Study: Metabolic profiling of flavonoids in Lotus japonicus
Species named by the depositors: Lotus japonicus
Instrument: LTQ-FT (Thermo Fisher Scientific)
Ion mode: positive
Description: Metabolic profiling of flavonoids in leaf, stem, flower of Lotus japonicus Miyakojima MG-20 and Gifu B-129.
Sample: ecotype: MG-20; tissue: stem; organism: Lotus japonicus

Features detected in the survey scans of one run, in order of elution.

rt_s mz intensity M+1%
1501 328.2342 9.5e4 -
1501 576.1520 4.7e4 24
1501 250.2103 3.9e4 -
1503 252.2179 9.2e4 -
1503 382.1723 3.9e4 19
1503 387.1278 3.0e4 -
1504 328.2342 9.1e4 -
1505 389.1094 7.1e4 -
1505 250.2103 4.0e4 -
1508 411.0914 1.2e5 16
1508 799.1945 2.0e4 34
1508 494.0468 1.9e4 -
1509 389.1094 1.1e5 18
1509 353.0882 2.6e4 -
1509 794.2390 2.0e4 47
1510 295.2683 6.8e4 7
1510 492.0500 3.1e4 -
1518 478.0345 2.6e4 -
1519 328.2343 8.3e4 -
1519 766.2079 5.1e4 32
1520 284.2079 7.1e4 -
1520 983.3723 4.6e4 47
1520 394.0674 3.8e4 32
1520 811.0955 2.5e4 36
1520 437.0076 2.1e4 -
1521 300.2029 4.7e4 -
1521 329.1245 3.6e4 23
1521 420.1519 3.1e4 -
1521 997.4646 2.3e4 97
1522 725.1937 2.0e4 -
1524 261.1319 2.7e4 -
1525 300.2029 5.2e4 -
1526 267.2370 2.9e4 -
1527 283.1763 2.1e4 -
1528 272.1924 4.0e4 -
1528 365.1222 2.5e4 -
1529 256.1765 1.9e4 -
1530 368.0967 6.7e4 14
1530 718.2953 2.4e4 -
1530 521.2042 2.4e4 24
